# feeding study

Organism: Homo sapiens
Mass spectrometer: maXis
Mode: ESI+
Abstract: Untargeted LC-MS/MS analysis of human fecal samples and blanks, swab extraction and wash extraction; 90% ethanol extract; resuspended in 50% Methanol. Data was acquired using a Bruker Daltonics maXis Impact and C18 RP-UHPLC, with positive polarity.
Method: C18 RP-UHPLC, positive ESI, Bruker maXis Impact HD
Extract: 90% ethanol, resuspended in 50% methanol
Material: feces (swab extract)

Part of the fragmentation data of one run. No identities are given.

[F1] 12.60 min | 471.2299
(121.066;18.81)|(123.044;62.60)|(123.083;13.57)|(137.060;36.79)|(138.068;13.70)|(163.076;14.76)|(165.091;12.35)|(177.092;15.41)|(179.073;19.29)|(181.088;52.54)|(183.065;14.64)|(193.088;26.27)|(195.102;27.47)|(197.083;30.98)|(207.103;19.87)|(209.082;100.00)|(210.085;11.82)|(211.097;13.17)|(221.120;26.17)|(223.099;32.03)|(237.113;34.50)|(239.096;15.64)|(251.126;12.88)|(253.111;23.75)|(255.125;39.87)|(265.113;11.82)|(267.124;38.99)|(279.125;11.52)|(279.165;11.82)|(281.142;25.27)|(283.119;22.05)|(313.168;12.88)|(325.170;18.87)|(341.168;20.46)|(469.252;40.04)|(471.229;24.34)

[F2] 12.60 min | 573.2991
(123.044;76.27)|(137.060;66.36)|(139.078;16.77)|(165.055;22.91)|(179.073;22.36)|(181.088;72.85)|(183.067;30.91)|(193.087;28.05)|(195.104;46.73)|(197.085;72.36)|(209.085;26.81)|(211.097;18.27)|(221.122;21.02)|(223.100;20.21)|(235.135;16.87)|(237.114;53.32)|(237.150;15.43)|(239.131;15.67)|(251.129;27.27)|(253.109;26.61)|(253.144;15.48)|(255.125;73.63)|(267.127;21.02)|(269.141;21.77)|(271.120;22.36)|(295.160;37.89)|(297.138;22.07)|(311.152;32.15)|(313.168;28.76)|(323.153;15.38)|(325.168;16.87)|(329.166;100.00)|(369.196;16.22)|(571.320;32.86)|(571.516;23.56)|(573.299;46.88)

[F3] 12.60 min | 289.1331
(123.083;4.52)|(169.089;6.85)|(271.140;3.96)|(287.118;9.04)|(289.132;100.00)

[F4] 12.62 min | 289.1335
(123.082;6.21)|(153.093;3.92)|(233.087;5.37)|(287.116;4.48)|(287.163;3.59)|(289.132;100.00)

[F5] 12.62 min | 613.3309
(123.045;91.65)|(137.060;37.40)|(165.057;22.17)|(177.094;24.19)|(179.072;32.20)|(179.109;26.12)|(181.088;60.64)|(183.067;29.79)|(193.089;38.06)|(195.104;35.52)|(197.082;61.47)|(209.084;68.36)|(221.120;30.05)|(223.100;45.12)|(235.134;24.65)|(237.116;60.64)|(251.131;21.66)|(253.110;29.10)|(255.126;57.47)|(267.125;29.96)|(281.145;27.34)|(295.122;30.00)|(295.159;44.85)|(309.136;27.81)|(309.173;27.76)|(311.152;47.14)|(313.170;47.61)|(325.172;27.76)|(329.165;100.00)|(339.148;29.49)|(341.164;56.25)|(351.193;21.72)|(353.197;21.89)|(367.183;26.00)|(611.318;25.78)|(611.356;28.42)

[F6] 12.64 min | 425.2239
(123.044;92.38)|(125.024;18.96)|(137.061;44.26)|(163.075;20.09)|(177.094;41.85)|(179.071;39.45)|(179.109;23.77)|(181.087;57.81)|(183.067;39.53)|(193.087;52.69)|(195.102;41.46)|(197.084;25.24)|(205.088;19.23)|(209.083;56.54)|(219.102;17.15)|(221.120;29.98)|(223.098;48.66)|(233.118;18.63)|(235.099;16.36)|(235.136;49.61)|(237.114;100.00)|(238.119;17.55)|(251.132;29.64)|(265.113;27.76)|(267.127;28.71)|(277.147;38.18)|(293.144;29.52)|(295.162;36.52)|(307.158;19.42)|(323.188;16.22)|(335.191;17.09)|(351.182;17.82)|(365.201;26.76)|(423.209;38.11)|(423.246;52.15)|(425.224;44.73)

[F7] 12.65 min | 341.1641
(121.103;6.78)|(123.044;17.14)|(123.083;7.31)|(125.024;10.06)|(125.066;6.67)|(137.099;7.78)|(138.069;7.48)|(165.057;10.70)|(165.092;10.58)|(179.075;6.43)|(181.088;16.72)|(183.067;75.73)|(191.071;11.69)|(191.109;6.26)|(193.088;11.11)|(195.104;9.36)|(197.116;5.85)|(208.077;4.97)|(209.083;100.00)|(210.086;5.38)|(211.100;12.93)|(213.114;5.03)|(223.103;6.02)|(235.134;6.02)|(251.097;6.61)|(251.168;9.47)|(255.124;14.44)|(263.135;5.67)|(265.109;12.74)|(265.146;6.37)|(267.128;5.15)|(281.104;5.67)|(311.120;10.58)|(339.149;15.55)|(339.188;8.31)|(341.164;56.30)

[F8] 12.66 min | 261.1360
(93.073;4.18)|(259.121;21.37)|(261.138;100.00)

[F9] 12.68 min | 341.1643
(95.049;4.01)|(121.066;5.40)|(123.045;19.30)|(123.083;5.62)|(125.025;4.14)|(137.136;4.92)|(138.065;4.70)|(139.080;5.97)|(149.062;4.49)|(163.075;4.10)|(165.054;5.71)|(179.078;6.88)|(181.087;21.83)|(183.067;25.71)|(191.075;8.06)|(193.088;11.80)|(195.100;4.35)|(197.083;4.10)|(207.103;8.49)|(209.084;100.00)|(210.088;8.75)|(211.095;7.71)|(237.117;4.62)|(251.132;4.40)|(255.124;15.47)|(265.115;4.62)|(267.122;5.27)|(281.141;4.01)|(311.118;6.40)|(321.138;4.49)|(339.152;9.10)|(339.190;4.18)|(341.167;25.78)

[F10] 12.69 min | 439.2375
(121.067;28.05)|(123.044;100.00)|(124.090;17.96)|(137.060;34.62)|(163.078;18.60)|(165.056;21.19)|(177.092;41.19)|(179.071;19.25)|(179.110;22.60)|(181.088;50.98)|(191.074;18.02)|(193.089;38.04)|(195.105;36.50)|(197.083;22.89)|(205.087;20.19)|(207.104;18.66)|(209.085;99.41)|(223.099;35.45)|(235.137;33.86)|(237.115;61.33)|(249.117;23.24)|(251.093;14.97)|(251.131;43.95)|(253.110;16.14)|(253.146;24.77)|(255.125;24.12)|(267.124;23.12)|(277.145;19.42)|(293.144;31.45)|(295.159;24.83)|(307.154;18.77)|(309.134;19.07)|(311.152;29.88)|(437.223;49.46)|(437.281;16.85)|(439.238;38.79)

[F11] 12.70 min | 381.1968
(121.066;24.51)|(123.044;39.55)|(137.060;30.81)|(163.078;11.84)|(165.055;11.48)|(177.093;25.88)|(179.071;23.91)|(179.108;18.92)|(181.087;34.62)|(183.067;12.26)|(191.073;28.98)|(193.087;44.43)|(195.105;24.99)|(197.085;18.26)|(207.103;9.99)|(209.082;100.00)|(221.120;13.38)|(223.099;37.43)|(233.155;12.08)|(235.138;9.64)|(237.115;37.06)|(251.096;16.36)|(251.132;22.07)|(253.111;10.23)|(253.144;10.77)|(255.125;12.26)|(265.108;10.89)|(267.127;26.95)|(277.188;12.13)|(291.164;12.73)|(321.147;12.67)|(323.155;13.09)|(379.182;21.89)|(379.211;25.83)|(379.248;12.37)|(381.196;51.56)

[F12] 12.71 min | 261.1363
(147.083;4.44)|(259.120;32.32)|(261.137;100.00)

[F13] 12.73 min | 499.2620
(123.045;100.00)|(137.061;48.44)|(151.074;15.38)|(163.075;20.28)|(165.056;17.09)|(177.092;34.33)|(179.073;24.22)|(179.109;22.51)|(181.088;62.16)|(183.068;31.01)|(193.089;29.20)|(195.105;42.02)|(197.082;47.05)|(207.104;15.30)|(209.083;69.29)|(211.100;20.80)|(223.099;43.41)|(235.137;42.11)|(237.115;54.83)|(237.152;19.90)|(251.095;17.52)|(251.133;26.88)|(253.109;19.37)|(255.126;59.47)|(267.129;36.04)|(269.143;22.13)|(279.128;16.61)|(283.121;17.00)|(295.160;33.72)|(309.174;20.70)|(311.153;17.00)|(325.169;27.54)|(369.200;27.83)|(497.245;21.61)|(497.282;27.44)|(499.263;31.01)

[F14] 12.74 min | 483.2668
(121.065;21.15)|(123.045;100.00)|(137.060;39.11)|(163.077;24.80)|(177.095;20.26)|(179.072;29.25)|(179.109;18.18)|(181.089;59.72)|(183.065;16.10)|(193.087;37.89)|(195.102;28.44)|(197.082;38.99)|(209.083;60.99)|(221.120;43.60)|(223.100;35.69)|(235.134;32.59)|(237.117;81.25)|(239.096;17.46)|(251.097;16.44)|(251.132;43.87)|(253.111;23.62)|(253.148;16.94)|(255.127;40.23)|(267.127;19.70)|(277.149;22.28)|(279.125;23.34)|(283.124;16.94)|(291.164;21.22)|(293.140;17.22)|(293.176;25.32)|(295.160;38.60)|(311.157;17.68)|(351.187;24.30)|(353.201;23.06)|(481.277;39.33)|(483.265;52.59)

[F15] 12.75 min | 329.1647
(80.027;6.00)|(93.072;7.50)|(95.049;5.50)|(96.095;5.35)|(109.102;5.78)|(121.067;12.21)|(123.044;52.73)|(123.083;10.49)|(137.060;14.92)|(137.104;5.92)|(138.067;5.43)|(140.049;11.57)|(149.097;7.78)|(151.077;9.78)|(151.119;6.64)|(153.060;9.49)|(163.075;13.71)|(165.054;28.42)|(179.071;9.14)|(181.088;27.83)|(183.065;63.57)|(195.104;7.35)|(197.084;51.76)|(198.086;5.78)|(209.083;7.85)|(223.094;7.57)|(225.079;14.34)|(237.118;9.49)|(239.093;14.84)|(255.126;100.00)|(256.128;5.85)|(273.115;7.07)|(327.136;9.49)|(327.183;19.41)|(327.225;5.57)|(329.163;47.19)

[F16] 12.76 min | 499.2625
(123.044;100.00)|(137.060;43.63)|(138.068;18.64)|(163.076;32.30)|(165.056;18.15)|(177.093;36.84)|(179.108;16.27)|(181.087;92.72)|(183.068;30.22)|(193.088;28.69)|(195.103;57.37)|(197.082;32.59)|(207.103;16.47)|(209.083;44.87)|(211.099;17.85)|(223.100;32.59)|(235.136;29.59)|(237.115;50.20)|(239.094;23.57)|(251.131;27.71)|(253.109;29.64)|(253.148;18.09)|(255.125;66.36)|(267.124;25.59)|(277.147;23.13)|(281.144;18.59)|(293.142;20.67)|(293.180;19.43)|(295.158;45.51)|(309.175;21.59)|(311.156;23.43)|(367.181;19.38)|(369.194;18.15)|(497.246;23.72)|(497.284;26.83)|(499.265;32.84)

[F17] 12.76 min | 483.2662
(121.066;25.85)|(123.045;100.00)|(137.060;31.86)|(177.093;24.45)|(179.071;26.39)|(179.109;26.54)|(181.088;62.89)|(183.067;33.50)|(191.072;16.80)|(193.089;33.59)|(195.104;37.77)|(197.082;27.83)|(207.104;16.20)|(209.083;51.22)|(221.117;17.94)|(223.100;33.40)|(235.136;27.59)|(237.114;66.65)|(239.093;18.84)|(249.116;17.94)|(251.095;17.59)|(251.131;36.62)|(253.110;22.22)|(255.127;40.21)|(267.129;37.62)|(277.146;28.83)|(279.126;18.04)|(291.162;15.95)|(293.179;25.59)|(295.157;35.38)|(309.141;17.69)|(311.155;17.80)|(351.186;18.44)|(353.202;19.38)|(481.274;37.82)|(483.265;35.03)

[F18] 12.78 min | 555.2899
(123.045;100.00)|(137.060;34.86)|(163.079;23.40)|(165.056;21.84)|(177.093;37.84)|(179.072;33.86)|(181.089;84.67)|(183.068;36.11)|(193.087;29.17)|(195.103;57.67)|(197.083;30.32)|(209.084;50.24)|(221.121;29.81)|(223.100;44.04)|(235.136;38.72)|(237.115;56.40)|(251.132;40.01)|(253.114;24.34)|(253.146;30.59)|(255.129;35.18)|(267.126;32.62)|(269.146;21.52)|(281.142;23.29)|(293.146;30.59)|(295.123;30.00)|(295.159;50.54)|(309.141;29.71)|(309.173;27.37)|(311.153;36.43)|(313.168;22.56)|(329.167;23.40)|(551.645;27.20)|(552.649;76.22)|(553.274;26.15)|(553.307;28.66)|(555.291;30.96)

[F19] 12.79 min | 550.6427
(123.044;11.45)|(137.061;6.74)|(179.073;3.14)|(181.090;5.13)|(183.066;2.00)|(193.087;2.58)|(195.103;4.41)|(197.082;5.58)|(209.084;6.80)|(211.099;2.31)|(223.101;2.59)|(235.139;2.72)|(237.116;3.22)|(249.117;2.44)|(251.132;2.56)|(253.114;3.25)|(255.125;4.36)|(265.110;3.02)|(267.127;2.36)|(271.121;3.12)|(277.106;2.02)|(277.148;2.32)|(279.128;2.94)|(279.165;1.99)|(293.144;2.05)|(295.123;3.80)|(295.157;3.41)|(298.355;3.70)|(307.159;3.10)|(309.139;2.30)|(309.176;2.32)|(323.157;2.30)|(329.164;2.04)|(335.193;2.13)|(547.367;2.12)|(550.642;100.00)

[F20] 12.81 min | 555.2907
(123.045;100.00)|(137.060;33.50)|(163.076;22.75)|(177.094;27.20)|(179.072;31.59)|(181.088;78.12)|(183.065;28.52)|(193.088;37.52)|(195.105;31.91)|(197.084;47.90)|(209.083;59.72)|(221.118;25.00)|(223.099;32.06)|(235.136;34.25)|(237.115;67.58)|(251.130;37.33)|(253.109;36.55)|(255.126;41.55)|(267.127;45.00)|(279.129;22.45)|(281.145;21.89)|(283.121;25.76)|(293.143;22.39)|(295.126;25.05)|(295.157;45.65)|(307.158;22.13)|(309.170;33.84)|(311.156;32.71)|(313.168;21.42)|(325.171;21.42)|(329.167;22.75)|(365.201;21.31)|(551.638;23.06)|(552.648;72.95)|(553.310;41.77)|(555.289;36.72)

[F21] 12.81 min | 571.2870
(121.065;19.54)|(123.045;100.00)|(137.061;47.66)|(177.091;22.81)|(179.072;25.59)|(181.088;67.58)|(183.068;24.83)|(193.089;26.27)|(195.103;44.14)|(197.084;52.34)|(207.102;21.24)|(209.082;66.55)|(223.099;26.37)|(235.136;18.42)|(237.115;50.54)|(239.132;23.08)|(251.131;28.20)|(253.111;25.51)|(255.126;43.12)|(267.127;35.01)|(269.143;29.22)|(295.122;19.32)|(295.157;45.63)|(297.136;18.37)|(309.140;23.00)|(309.173;21.92)|(311.150;27.29)|(313.167;22.95)|(323.154;19.90)|(325.171;25.83)|(327.150;23.84)|(329.167;62.40)|(341.165;19.06)|(569.269;19.14)|(569.305;23.89)|(571.286;25.27)

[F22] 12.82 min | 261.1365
(259.122;44.68)|(261.136;100.00)

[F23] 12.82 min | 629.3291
(123.045;54.00)|(137.060;38.79)|(138.069;18.47)|(177.091;13.31)|(181.088;51.56)|(183.067;20.63)|(193.088;18.15)|(195.104;27.88)|(197.084;45.14)|(209.085;43.55)|(211.100;17.15)|(223.099;20.54)|(235.135;18.62)|(237.115;39.33)|(239.095;14.54)|(251.129;19.81)|(253.109;13.92)|(255.126;40.67)|(267.127;18.20)|(281.142;15.69)|(295.159;33.96)|(309.140;16.38)|(309.175;21.86)|(311.153;35.50)|(311.191;13.31)|(313.168;36.13)|(323.153;39.48)|(325.171;33.62)|(327.147;14.88)|(329.166;100.00)|(341.168;31.30)|(369.197;19.27)|(387.207;18.15)|(627.352;17.50)|(627.537;15.19)|(629.333;25.37)

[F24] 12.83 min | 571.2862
(123.045;100.00)|(137.061;41.85)|(139.075;21.66)|(163.076;28.17)|(177.091;19.41)|(179.074;34.91)|(181.087;81.59)|(183.068;22.39)|(193.088;20.18)|(195.105;45.09)|(197.082;63.48)|(209.083;66.46)|(221.122;18.85)|(223.098;37.01)|(235.138;22.80)|(237.116;47.92)|(239.133;22.07)|(251.130;23.72)|(253.112;32.35)|(253.147;19.86)|(255.127;48.34)|(265.110;22.47)|(267.127;35.42)|(269.141;31.62)|(283.121;27.61)|(295.124;18.58)|(295.160;27.34)|(297.139;18.03)|(309.174;23.02)|(311.153;24.17)|(313.169;27.98)|(323.153;27.44)|(325.170;25.20)|(329.165;83.64)|(341.164;18.44)|(569.305;31.05)

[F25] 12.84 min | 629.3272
(123.045;77.29)|(137.061;34.18)|(138.070;19.70)|(153.054;16.65)|(179.072;16.11)|(181.087;55.52)|(183.068;24.66)|(193.088;29.35)|(195.105;27.83)|(197.084;58.06)|(207.105;14.61)|(209.084;36.11)|(211.100;18.48)|(223.100;17.58)|(237.116;39.28)|(239.095;17.82)|(251.132;23.12)|(253.109;28.44)|(253.147;24.41)|(255.128;54.05)|(267.126;25.56)|(295.158;33.86)|(309.135;26.34)|(311.156;29.71)|(313.169;35.74)|(323.153;46.51)|(325.172;41.72)|(327.150;22.06)|(329.165;100.00)|(330.171;17.82)|(341.165;27.93)|(355.145;14.70)|(383.212;15.14)|(385.195;19.65)|(627.348;24.95)|(629.325;34.18)

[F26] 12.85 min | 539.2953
(123.045;88.57)|(137.061;30.66)|(177.092;38.28)|(179.073;41.94)|(179.109;41.65)|(181.087;99.02)|(183.069;28.59)|(193.088;56.54)|(195.105;48.32)|(197.082;45.39)|(209.083;63.82)|(221.120;47.19)|(223.099;38.55)|(235.135;45.34)|(237.116;100.00)|(239.095;27.34)|(251.094;30.93)|(251.131;33.01)|(255.127;26.56)|(265.112;33.35)|(267.125;43.87)|(279.126;32.74)|(281.140;26.78)|(282.285;28.86)|(283.120;44.14)|(293.179;27.20)|(295.122;50.20)|(295.157;62.74)|(307.158;31.49)|(311.156;27.61)|(335.191;27.88)|(351.185;31.35)|(409.229;25.20)|(537.282;40.70)|(537.305;45.34)|(539.290;41.80)

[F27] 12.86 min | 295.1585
(109.106;4.24)|(119.090;5.87)|(119.954;4.01)|(123.045;28.10)|(123.081;4.10)|(137.102;4.53)|(163.076;7.01)|(165.056;5.53)|(165.092;8.64)|(179.072;68.90)|(180.076;4.96)|(181.087;10.74)|(183.067;5.58)|(195.107;13.83)|(205.089;7.01)|(207.102;8.83)|(209.084;4.87)|(219.101;7.97)|(221.121;11.40)|(223.100;7.20)|(233.121;4.87)|(235.097;20.85)|(235.136;21.85)|(236.124;4.06)|(237.115;100.00)|(238.118;4.49)|(239.126;5.87)|(249.112;6.82)|(254.302;4.15)|(277.147;7.30)|(293.144;23.95)|(293.179;13.45)|(295.158;31.35)

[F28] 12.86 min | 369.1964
(121.065;10.65)|(123.044;64.65)|(125.026;11.33)|(137.061;12.41)|(139.077;8.65)|(164.085;10.48)|(165.055;19.25)|(177.096;18.51)|(179.071;43.33)|(179.110;13.10)|(181.088;50.93)|(183.066;55.18)|(184.074;10.31)|(193.088;12.30)|(195.103;18.51)|(197.085;13.27)|(209.084;65.67)|(221.117;9.34)|(223.101;43.33)|(235.100;13.50)|(235.136;8.48)|(237.115;100.00)|(238.119;11.85)|(239.096;11.61)|(251.132;14.70)|(253.113;12.30)|(255.126;20.45)|(279.171;10.31)|(293.146;8.94)|(295.161;15.32)|(309.174;10.65)|(337.136;11.33)|(367.142;8.60)|(367.182;32.91)|(367.217;27.10)|(369.196;37.43)

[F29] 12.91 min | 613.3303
(123.045;100.00)|(137.062;33.59)|(179.073;26.27)|(179.108;19.82)|(181.088;62.01)|(183.068;27.34)|(193.089;24.29)|(195.104;44.12)|(197.083;39.84)|(209.083;62.35)|(211.098;17.30)|(221.121;18.16)|(223.100;24.34)|(235.136;20.53)|(237.115;38.82)|(251.095;17.57)|(251.131;27.73)|(253.111;32.37)|(255.126;44.04)|(267.124;19.38)|(281.140;18.29)|(295.124;25.24)|(295.159;51.46)|(309.138;29.00)|(309.173;21.17)|(311.153;44.41)|(313.170;34.16)|(323.153;24.13)|(325.168;28.49)|(329.166;61.47)|(341.163;35.69)|(351.184;21.06)|(357.162;17.46)|(611.316;22.47)|(611.363;17.69)|(613.330;22.36)

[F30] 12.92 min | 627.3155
(123.045;98.97)|(137.061;76.61)|(179.072;28.61)|(179.108;24.05)|(181.088;76.61)|(183.066;36.50)|(193.087;45.19)|(195.104;40.84)|(197.083;63.72)|(209.084;85.84)|(211.099;28.56)|(221.121;25.73)|(223.099;38.94)|(237.116;85.79)|(251.130;36.96)|(253.109;56.15)|(253.144;26.49)|(255.127;84.57)|(265.109;26.20)|(265.149;24.05)|(267.126;39.40)|(295.157;41.36)|(309.138;39.33)|(309.175;28.91)|(311.158;39.16)|(313.168;34.47)|(323.153;55.08)|(325.171;44.90)|(327.150;27.81)|(329.164;100.00)|(341.163;58.45)|(353.164;27.12)|(353.200;27.05)|(357.162;24.98)|(369.197;37.13)|(625.328;45.07)

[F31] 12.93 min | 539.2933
(123.045;100.00)|(137.062;31.62)|(163.077;33.91)|(177.092;35.40)|(179.071;32.42)|(179.109;25.76)|(181.087;80.27)|(183.067;25.59)|(193.087;54.69)|(195.104;41.14)|(197.083;34.42)|(205.089;22.90)|(209.083;51.03)|(221.121;48.05)|(223.099;48.66)|(235.138;36.89)|(237.116;71.48)|(239.094;22.40)|(249.117;26.39)|(251.133;35.40)|(255.128;35.91)|(267.128;34.67)|(269.140;23.52)|(277.150;25.63)|(282.285;29.86)|(283.122;22.28)|(293.141;41.82)|(293.179;29.00)|(295.122;30.18)|(295.157;60.84)|(297.138;21.53)|(309.175;24.27)|(337.164;24.39)|(537.279;32.10)|(537.320;31.30)|(539.289;49.98)

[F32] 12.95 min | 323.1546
(121.065;9.83)|(123.044;8.91)|(123.082;7.58)|(137.060;6.18)|(137.097;10.03)|(163.075;7.09)|(165.092;8.42)|(177.094;11.65)|(179.071;16.63)|(181.088;8.35)|(183.068;8.42)|(191.074;37.55)|(193.087;35.30)|(197.083;7.58)|(205.089;15.30)|(205.123;6.95)|(208.112;8.07)|(209.085;24.43)|(233.160;10.39)|(235.134;30.74)|(237.114;11.51)|(247.099;6.18)|(249.116;8.63)|(251.094;6.60)|(259.175;7.51)|(263.131;14.88)|(263.167;20.07)|(264.165;8.28)|(265.110;63.92)|(266.116;9.12)|(267.124;22.24)|(303.160;6.46)|(321.137;22.52)|(321.175;23.86)|(321.207;17.26)|(323.155;100.00)

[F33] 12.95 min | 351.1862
(123.045;33.98)|(123.084;9.89)|(136.051;8.95)|(139.077;11.77)|(163.077;27.47)|(177.090;20.19)|(179.072;34.67)|(179.109;13.39)|(181.088;17.49)|(191.073;13.93)|(193.089;23.08)|(195.106;9.76)|(205.087;13.66)|(209.085;26.71)|(221.119;22.07)|(223.099;38.16)|(235.100;76.37)|(235.132;25.90)|(237.115;40.72)|(249.115;12.78)|(249.152;10.57)|(263.131;12.65)|(265.148;18.51)|(277.148;9.89)|(279.127;10.90)|(289.145;11.04)|(291.127;20.06)|(291.160;35.40)|(293.142;100.00)|(293.177;16.55)|(295.159;20.46)|(305.143;9.49)|(349.137;11.30)|(349.200;76.03)|(349.239;16.15)|(351.183;81.64)

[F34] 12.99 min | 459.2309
(97.068;12.34)|(121.066;13.56)|(123.045;88.57)|(137.060;61.77)|(139.078;22.49)|(163.077;16.98)|(165.058;27.78)|(165.092;13.20)|(179.071;19.54)|(181.088;63.53)|(183.068;49.73)|(191.074;12.28)|(193.089;26.20)|(195.103;39.65)|(197.084;84.18)|(207.108;16.74)|(209.083;47.17)|(211.099;16.92)|(221.122;16.00)|(223.099;25.59)|(235.139;13.75)|(237.118;31.35)|(237.151;12.71)|(251.130;14.29)|(253.111;19.30)|(255.126;100.00)|(269.142;50.44)|(295.160;18.02)|(296.160;13.99)|(311.155;14.29)|(325.171;25.29)|(329.164;25.29)|(403.297;13.87)|(457.248;30.42)|(457.348;16.31)|(459.233;45.21)

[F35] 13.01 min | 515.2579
(121.066;24.22)|(123.045;100.00)|(124.047;22.49)|(137.060;50.59)|(165.056;23.01)|(177.095;23.12)|(179.071;35.79)|(179.108;19.89)|(181.087;90.14)|(183.065;33.30)|(193.087;40.87)|(195.104;56.01)|(197.082;91.85)|(207.105;20.29)|(209.082;87.45)|(211.099;24.16)|(221.120;23.18)|(223.101;27.34)|(237.116;56.93)|(239.131;21.62)|(251.130;34.16)|(253.108;28.96)|(253.147;20.81)|(255.124;87.70)|(267.125;63.62)|(269.141;25.49)|(271.116;27.93)|(281.142;22.49)|(283.121;28.10)|(295.160;22.83)|(309.172;22.08)|(311.153;26.71)|(313.171;21.15)|(325.170;44.97)|(329.163;20.75)|(513.276;38.50)

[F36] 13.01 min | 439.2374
(121.066;25.51)|(123.044;100.00)|(124.089;16.52)|(125.025;19.09)|(137.061;38.23)|(163.076;15.59)|(165.055;21.29)|(177.091;19.73)|(179.071;29.27)|(179.107;32.59)|(181.087;36.72)|(183.068;21.00)|(193.088;45.58)|(195.102;31.76)|(197.083;22.55)|(209.083;70.85)|(211.096;21.14)|(223.099;29.81)|(235.137;39.40)|(237.114;58.40)|(249.115;19.68)|(251.092;16.96)|(251.130;31.86)|(253.109;23.96)|(253.146;14.86)|(255.128;27.66)|(265.111;15.20)|(267.126;26.20)|(277.147;21.58)|(293.144;16.13)|(293.180;17.58)|(295.160;28.64)|(307.157;15.54)|(309.174;16.08)|(437.243;33.08)|(439.240;45.00)

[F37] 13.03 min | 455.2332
(123.044;100.00)|(137.061;37.74)|(164.083;14.86)|(165.055;23.73)|(177.093;15.61)|(179.072;16.17)|(179.108;24.67)|(181.087;39.87)|(183.066;28.59)|(193.088;21.33)|(195.104;27.93)|(197.083;45.61)|(207.103;28.12)|(209.083;82.23)|(211.101;13.44)|(221.120;17.50)|(223.099;40.80)|(235.098;12.55)|(235.135;29.25)|(237.114;37.30)|(249.112;18.96)|(251.096;22.03)|(251.131;31.27)|(253.145;17.21)|(255.127;29.91)|(265.113;21.98)|(267.125;31.08)|(283.119;17.41)|(295.157;23.21)|(307.155;14.10)|(309.173;13.92)|(323.153;24.15)|(325.169;25.51)|(453.220;27.32)|(453.256;29.71)|(455.233;41.60)

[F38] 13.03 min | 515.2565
(121.065;33.40)|(123.045;100.00)|(137.061;43.29)|(138.068;19.71)|(163.076;16.31)|(165.057;25.27)|(177.091;22.94)|(179.072;23.25)|(179.108;18.25)|(181.087;85.60)|(183.067;21.14)|(193.087;35.21)|(195.103;43.80)|(197.082;57.42)|(209.083;42.14)|(211.099;28.71)|(221.120;18.47)|(223.100;26.66)|(235.138;17.47)|(237.114;54.98)|(237.154;15.94)|(239.130;20.36)|(251.092;16.31)|(251.130;39.01)|(253.108;26.20)|(255.124;58.69)|(265.111;17.92)|(267.127;41.63)|(269.140;24.95)|(271.122;22.34)|(295.157;47.46)|(297.137;19.67)|(325.168;33.69)|(387.207;18.75)|(513.280;35.99)|(515.263;21.97)

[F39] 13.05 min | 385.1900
(95.049;6.01)|(121.065;29.22)|(123.044;69.68)|(123.082;11.19)|(124.048;6.38)|(125.024;9.96)|(137.059;16.94)|(138.068;10.11)|(163.076;8.50)|(165.055;12.57)|(169.053;6.56)|(177.092;7.45)|(179.072;25.10)|(179.107;9.05)|(181.086;29.42)|(183.066;48.44)|(193.086;13.49)|(195.103;24.13)|(197.083;30.40)|(209.081;12.48)|(211.098;8.01)|(221.118;6.21)|(223.096;8.28)|(225.079;7.50)|(237.115;16.11)|(251.092;5.76)|(251.130;6.52)|(253.107;12.16)|(253.145;7.16)|(255.125;100.00)|(256.126;7.84)|(295.156;10.39)|(311.151;7.33)|(383.213;7.30)|(383.252;6.01)|(385.189;16.37)

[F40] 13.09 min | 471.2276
(121.065;22.57)|(123.044;100.00)|(123.083;19.81)|(124.085;15.41)|(125.023;19.40)|(137.061;37.87)|(163.078;24.16)|(165.054;18.10)|(179.071;23.63)|(179.108;20.58)|(181.087;72.85)|(183.066;19.52)|(193.086;31.45)|(195.103;38.04)|(197.080;45.43)|(207.102;19.81)|(209.082;91.02)|(211.098;28.52)|(221.120;23.17)|(223.096;50.63)|(235.136;18.75)|(237.115;35.69)|(237.150;18.05)|(239.092;25.05)|(251.094;21.81)|(253.108;23.57)|(255.124;45.14)|(265.110;19.46)|(267.123;74.46)|(271.120;21.04)|(281.140;32.57)|(283.117;23.40)|(295.159;15.64)|(325.169;18.23)|(341.163;25.63)|(469.249;51.61)
